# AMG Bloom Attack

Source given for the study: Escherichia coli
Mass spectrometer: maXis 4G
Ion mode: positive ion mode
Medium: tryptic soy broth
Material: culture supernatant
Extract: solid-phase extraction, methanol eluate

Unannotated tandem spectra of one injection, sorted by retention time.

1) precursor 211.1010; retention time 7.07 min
86.061: 2; 86.078: 14; 87.081: 2; 98.038: 4; 110.049: 2; 115.065: 2; 154.042: 4; 155.044: 2; 165.102: 2; 171.079: 2; 183.114: 3; 184.113: 3; 185.128: 2; 211.100: 100.

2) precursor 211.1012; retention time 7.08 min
86.079: 19; 98.040: 5; 114.067: 9; 127.060: 2; 138.097: 6; 140.120: 2; 154.035: 2; 155.043: 2; 167.122: 3; 171.083: 3; 182.874: 2; 183.111: 8; 196.053: 2; 211.101: 100.

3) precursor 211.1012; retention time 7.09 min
80.025: 2; 86.079: 24; 98.038: 6; 114.070: 1; 138.100: 3; 140.115: 2; 154.044: 2; 156.057: 2; 166.091: 3; 169.063: 1; 183.114: 8; 185.030: 2; 193.101: 1; 211.102: 100.

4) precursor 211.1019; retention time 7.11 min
86.078: 11; 98.038: 6; 108.065: 2; 114.066: 5; 118.942: 1; 138.090: 2; 145.967: 3; 154.042: 5; 156.124: 2; 165.117: 2; 183.114: 6; 193.059: 2; 193.094: 2; 211.101: 100.

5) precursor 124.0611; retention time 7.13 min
112.017: 16; 124.062: 100.

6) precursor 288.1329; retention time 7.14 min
86.079: 100; 90.960: 15; 113.049: 10; 116.047: 49; 120.053: 11; 129.075: 12; 136.039: 12; 148.992: 12; 155.044: 13; 171.080: 31; 175.069: 25; 212.838: 12; 259.753: 10; 286.202: 13.

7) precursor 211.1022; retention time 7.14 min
82.046: 2; 86.078: 35; 98.036: 6; 99.053: 3; 114.068: 8; 122.056: 3; 138.093: 3; 153.037: 5; 154.023: 5; 154.043: 10; 165.104: 2; 183.110: 15; 194.075: 5; 211.102: 100.

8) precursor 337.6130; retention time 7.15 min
90.040: 13; 120.057: 8; 130.020: 10; 136.049: 14; 143.089: 22; 169.061: 7; 210.078: 11; 221.020: 7; 230.068: 7; 233.078: 12; 244.082: 100; 253.072: 7; 261.074: 24; 292.108: 9.

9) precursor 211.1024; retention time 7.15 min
86.078: 10; 97.062: 2; 98.039: 11; 114.064: 5; 138.101: 4; 139.102: 3; 141.058: 3; 153.036: 2; 154.040: 4; 159.060: 2; 166.085: 2; 167.121: 2; 183.112: 11; 211.103: 100.

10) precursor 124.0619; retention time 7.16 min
106.050: 5; 115.942: 7; 124.062: 100.

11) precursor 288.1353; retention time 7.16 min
84.028: 16; 86.078: 100; 110.048: 19; 116.046: 25; 142.068: 20; 143.092: 10; 154.044: 12; 171.073: 45; 175.076: 25; 181.072: 15; 206.089: 10; 217.098: 18; 218.089: 13; 264.094: 10.

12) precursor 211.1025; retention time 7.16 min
82.048: 2; 86.077: 11; 98.039: 10; 99.045: 2; 114.069: 2; 126.089: 2; 129.074: 2; 135.064: 2; 137.048: 3; 154.040: 3; 155.122: 4; 183.112: 5; 197.064: 2; 211.101: 100.

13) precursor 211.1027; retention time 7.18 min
86.076: 7; 98.041: 5; 105.047: 2; 112.000: 3; 114.068: 11; 138.108: 4; 139.103: 3; 151.074: 3; 153.034: 2; 154.046: 6; 171.081: 6; 183.113: 8; 185.131: 2; 211.103: 100.

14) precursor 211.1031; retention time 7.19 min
84.014: 2; 86.078: 26; 98.039: 16; 99.047: 3; 114.067: 3; 137.041: 3; 138.102: 4; 153.077: 4; 154.045: 9; 155.130: 5; 169.063: 2; 183.116: 3; 189.057: 4; 211.104: 100.

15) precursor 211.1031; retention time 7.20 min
86.080: 17; 98.039: 5; 114.069: 3; 115.075: 2; 126.116: 3; 138.087: 2; 140.110: 3; 154.041: 5; 155.045: 3; 168.054: 3; 183.111: 7; 185.133: 3; 192.064: 3; 211.104: 100.

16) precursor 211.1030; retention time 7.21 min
86.079: 20; 98.040: 9; 100.051: 3; 114.068: 3; 138.099: 6; 139.057: 2; 154.044: 4; 155.123: 4; 169.025: 3; 183.112: 5; 184.117: 5; 195.049: 2; 211.105: 100.

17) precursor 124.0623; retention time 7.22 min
90.981: 10; 97.010: 5; 106.052: 11; 106.883: 6; 115.939: 6; 124.062: 100.

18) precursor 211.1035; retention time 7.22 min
86.040: 2; 86.079: 15; 86.100: 3; 87.079: 3; 91.035: 2; 98.040: 14; 130.025: 3; 138.104: 4; 151.005: 2; 154.042: 8; 166.092: 4; 183.113: 17; 185.135: 3; 211.104: 100.

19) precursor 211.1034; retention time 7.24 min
86.077: 12; 98.040: 11; 110.033: 2; 114.071: 3; 127.062: 1; 138.100: 4; 151.016: 2; 154.043: 5; 155.048: 2; 156.138: 1; 167.120: 1; 183.115: 7; 194.081: 1; 211.103: 100.

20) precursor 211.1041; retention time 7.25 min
86.078: 19; 98.037: 9; 114.070: 8; 115.073: 2; 123.075: 3; 138.103: 4; 154.042: 11; 154.933: 2; 155.120: 3; 165.112: 3; 170.966: 3; 183.117: 5; 194.080: 3; 211.104: 100.

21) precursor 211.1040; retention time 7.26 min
86.034: 2; 86.079: 12; 98.042: 12; 107.032: 3; 114.070: 2; 138.099: 4; 140.106: 2; 154.037: 6; 155.052: 3; 155.127: 5; 166.094: 6; 167.088: 3; 183.117: 4; 211.103: 100.

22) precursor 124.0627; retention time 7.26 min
97.058: 6; 116.951: 6; 121.941: 5; 124.064: 100.

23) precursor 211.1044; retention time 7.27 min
86.080: 11; 87.076: 3; 98.041: 11; 114.065: 5; 122.064: 2; 127.070: 2; 130.998: 2; 138.100: 4; 154.044: 12; 155.123: 2; 177.911: 2; 183.113: 12; 195.057: 2; 211.104: 100.

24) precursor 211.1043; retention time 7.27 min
74.939: 2; 86.079: 20; 87.081: 3; 98.041: 2; 114.069: 2; 138.102: 4; 151.048: 1; 153.033: 1; 155.127: 3; 166.096: 1; 167.124: 2; 183.009: 2; 183.105: 2; 211.105: 100.

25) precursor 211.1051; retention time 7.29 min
80.034: 2; 86.080: 16; 87.071: 2; 87.082: 2; 98.039: 11; 127.061: 2; 130.059: 2; 138.100: 6; 139.104: 2; 141.121: 2; 155.051: 1; 169.068: 2; 183.114: 3; 211.104: 100.

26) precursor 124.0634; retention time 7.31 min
96.026: 8; 106.051: 12; 124.063: 100.

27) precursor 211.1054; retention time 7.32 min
86.078: 12; 95.039: 2; 98.042: 11; 105.051: 3; 114.071: 4; 127.066: 3; 128.047: 3; 138.103: 5; 153.039: 4; 154.040: 5; 167.130: 2; 183.113: 4; 195.096: 3; 211.105: 100.

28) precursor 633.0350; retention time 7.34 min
223.026: 4; 226.999: 5; 244.084: 3; 299.004: 3; 300.007: 4; 355.011: 4; 357.003: 5; 371.034: 4; 372.037: 3; 373.029: 3; 374.035: 3; 630.217: 10; 631.205: 3; 633.034: 100.

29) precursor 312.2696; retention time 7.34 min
79.021: 9; 120.059: 18; 130.053: 7; 142.145: 7; 143.021: 7; 155.984: 8; 166.056: 8; 192.096: 7; 215.077: 11; 225.001: 7; 247.016: 7; 310.121: 9; 310.254: 14; 312.272: 100.

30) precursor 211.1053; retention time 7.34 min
86.079: 14; 98.040: 12; 99.048: 3; 114.070: 8; 126.101: 3; 138.099: 7; 140.120: 3; 154.045: 7; 155.125: 4; 156.135: 4; 183.116: 7; 185.033: 3; 195.086: 3; 211.106: 100.
